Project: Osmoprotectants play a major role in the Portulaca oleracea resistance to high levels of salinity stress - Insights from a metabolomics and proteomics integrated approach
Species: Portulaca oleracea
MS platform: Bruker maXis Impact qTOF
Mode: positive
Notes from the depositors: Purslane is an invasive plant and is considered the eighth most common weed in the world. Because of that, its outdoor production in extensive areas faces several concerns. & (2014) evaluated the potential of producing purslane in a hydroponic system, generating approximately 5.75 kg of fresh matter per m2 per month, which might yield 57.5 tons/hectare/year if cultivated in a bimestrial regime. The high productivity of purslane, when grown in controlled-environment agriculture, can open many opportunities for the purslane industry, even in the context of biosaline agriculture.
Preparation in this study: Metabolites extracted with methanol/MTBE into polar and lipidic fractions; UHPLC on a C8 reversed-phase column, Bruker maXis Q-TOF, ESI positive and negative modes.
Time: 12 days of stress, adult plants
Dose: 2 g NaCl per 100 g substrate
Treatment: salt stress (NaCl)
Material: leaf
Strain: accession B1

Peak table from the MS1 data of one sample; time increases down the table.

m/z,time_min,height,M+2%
661.810,4.70,7.4e2,-
299.872,4.71,1.0e3,-
955.687,4.71,9.6e2,-
471.395,4.71,1.4e3,-
681.159,4.71,1.2e3,-
339.344,4.71,1.2e3,-
810.580,4.71,7.5e2,-
730.203,4.72,9.1e2,-
775.601,4.73,1.2e3,-
835.938,4.73,7.8e2,-
933.009,4.74,9.1e2,-
354.283,4.75,1.0e3,-
372.319,4.75,9.5e2,-
759.569,4.75,7.6e2,-
701.177,4.75,7.6e2,-
440.867,4.76,1.1e3,-
662.146,4.76,8.4e2,-
463.411,4.76,1.1e3,-
359.315,4.76,1.0e3,-
720.188,4.77,1.1e3,-
315.155,4.77,1.1e3,-
468.388,4.77,1.0e3,-
1013.725,4.77,8.9e2,-
353.265,4.77,8.3e2,-
446.371,4.78,9.8e2,-
855.285,4.78,9.8e2,-
331.923,4.78,8.9e2,-
499.376,4.78,8.4e2,-
424.362,4.78,7.6e2,-
423.418,4.79,1.1e3,-
778.564,4.80,1.1e3,-
604.832,4.80,8.4e2,-
752.033,4.80,8.0e2,-
473.829,4.81,8.9e2,-
722.511,4.81,7.2e2,-
345.140,4.81,1.1e3,-
894.313,4.81,1.1e3,-
1013.223,4.82,8.9e2,-
295.298,4.82,8.2e2,-
1521.966,4.85,1.4e3,-
739.201,4.85,1.2e3,-
428.395,4.85,1.2e3,-
1222.989,4.85,9.4e2,-
719.853,4.86,1.1e3,-
751.534,4.86,8.6e2,-
810.077,4.86,8.6e2,-
290.184,4.86,1.0e3,-
453.783,4.86,9.6e2,-
1070.761,4.87,8.9e2,-
623.118,4.87,7.5e2,-
664.465,4.87,7.4e2,-
812.614,4.88,1.5e3,-
817.258,4.88,1.2e3,-
482.404,4.88,1.2e3,-
379.013,4.88,8.6e2,-
486.305,4.89,1.2e3,-
836.272,4.89,1.1e3,-
526.430,4.89,9.6e2,-
306.893,4.89,8.4e2,-
1042.245,4.89,8.4e2,-
461.362,4.90,1.1e3,-
623.030,4.90,7.3e2,-
984.202,4.91,1.2e3,-
359.315,4.91,1.0e3,-
353.268,4.91,8.5e2,-
759.565,4.91,8.3e2,-
722.511,4.91,7.7e2,-
897.635,4.91,7.2e2,-
913.658,4.91,8.6e2,-
322.914,4.91,8.3e2,-
371.226,4.91,8.1e2,-
894.646,4.92,8.5e2,-
1100.286,4.93,1.2e3,-
875.298,4.93,9.2e2,-
522.594,4.93,7.3e2,-
701.174,4.94,9.7e2,-
1041.740,4.94,8.3e2,-
642.800,4.94,7.8e2,-
763.154,4.95,1.2e3,-
925.660,4.95,1.1e3,-
430.911,4.95,9.0e2,-
431.241,4.95,1.3e3,-
300.896,4.95,8.7e2,-
836.604,4.96,1.2e3,-
308.193,4.96,7.5e2,-
854.574,4.97,1.1e3,-
855.952,4.98,9.8e2,-
762.211,4.98,8.6e2,-
495.831,4.99,1.0e3,-
345.137,4.99,8.9e2,-
914.537,4.99,7.7e2,-
882.552,4.99,7.6e2,-
763.011,5.00,1.3e3,-
324.151,5.00,9.0e2,-
822.641,5.00,9.0e2,-
489.803,5.00,1.2e3,-
662.147,5.00,9.6e2,-
869.554,5.00,9.5e2,-
846.550,5.00,7.8e2,-
490.858,5.00,7.2e2,-
936.527,5.01,1.2e3,-
763.406,5.01,1.1e3,-
904.530,5.01,1.0e3,-
515.413,5.01,8.4e2,-
483.341,5.01,8.0e2,-
752.035,5.01,7.5e2,-
758.218,5.02,1.2e3,-
681.161,5.02,9.6e2,-
988.542,5.02,9.4e2,-
768.900,5.02,8.9e2,-
371.100,5.02,8.0e2,-
739.869,5.03,8.9e2,-
1521.967,5.03,8.4e2,-
384.370,5.04,1.0e3,-
453.784,5.04,9.6e2,-
875.634,5.04,8.1e2,-
523.863,5.05,1.4e3,-
550.627,5.05,8.4e2,-
445.368,5.05,7.4e2,-
1041.743,5.07,1.1e3,-
341.303,5.07,1.1e3,-
295.299,5.07,8.6e2,-
681.828,5.07,7.8e2,-
391.339,5.08,9.0e2,-
1071.263,5.09,8.9e2,-
932.677,5.09,7.4e2,-
1158.327,5.10,7.8e2,-
372.319,5.10,1.2e3,-
869.679,5.10,8.2e2,-
682.634,5.10,8.1e2,-
984.704,5.10,7.9e2,-
345.132,5.11,1.1e3,-
809.576,5.11,8.6e2,-
722.514,5.11,8.5e2,-
1071.766,5.11,7.2e2,-
934.654,5.12,1.2e3,-
680.478,5.12,8.2e2,-
797.909,5.13,1.1e3,-
797.242,5.14,1.3e3,-
897.140,5.14,1.2e3,-
778.564,5.14,1.2e3,-
984.203,5.14,8.7e2,-
933.007,5.15,8.0e2,-
300.201,5.15,7.9e2,-
468.388,5.15,9.1e2,-
295.300,5.15,8.0e2,-
926.663,5.15,7.4e2,-
797.578,5.16,1.3e3,-
817.259,5.16,9.4e2,-
1071.265,5.16,9.0e2,-
654.329,5.16,7.4e2,-
758.219,5.18,7.2e2,-
836.271,5.19,1.2e3,-
428.395,5.19,8.2e2,-
547.533,5.19,7.3e2,-
855.953,5.20,1.3e3,-
1012.721,5.20,1.1e3,-
306.893,5.20,1.0e3,-
433.331,5.20,8.8e2,-
546.535,5.20,1.1e3,-
952.355,5.20,7.9e2,-
839.098,5.21,9.4e2,-
1099.779,5.21,9.0e2,-
341.304,5.21,8.1e2,-
946.571,5.21,7.5e2,-
509.848,5.21,7.5e2,-
498.830,5.23,8.2e2,-
430.887,5.23,7.5e2,-
360.321,5.23,7.5e2,-
661.813,5.24,8.1e2,-
693.493,5.25,7.9e2,-
797.912,5.26,1.1e3,-
371.227,5.26,1.1e3,-
752.033,5.26,8.9e2,-
700.507,5.26,8.0e2,-
802.638,5.27,1.1e3,-
1013.720,5.27,7.4e2,-
430.911,5.28,1.1e3,-
300.896,5.28,1.1e3,-
431.240,5.28,1.0e3,-
354.284,5.28,9.2e2,-
926.160,5.28,8.9e2,-
1071.266,5.28,7.3e2,-
388.253,5.29,1.3e3,-
486.306,5.29,8.4e2,-
617.501,5.30,1.2e3,-
777.896,5.30,1.1e3,-
299.872,5.30,9.3e2,-
684.202,5.30,8.5e2,-
1222.990,5.30,7.6e2,-
810.077,5.30,1.0e3,-
662.146,5.30,9.6e2,-
751.535,5.31,7.4e2,-
344.227,5.32,1.4e3,-
808.596,5.32,9.5e2,-
913.995,5.32,7.8e2,-
490.859,5.32,7.7e2,-
345.133,5.33,1.2e3,-
875.301,5.34,9.9e2,-
933.008,5.34,8.3e2,-
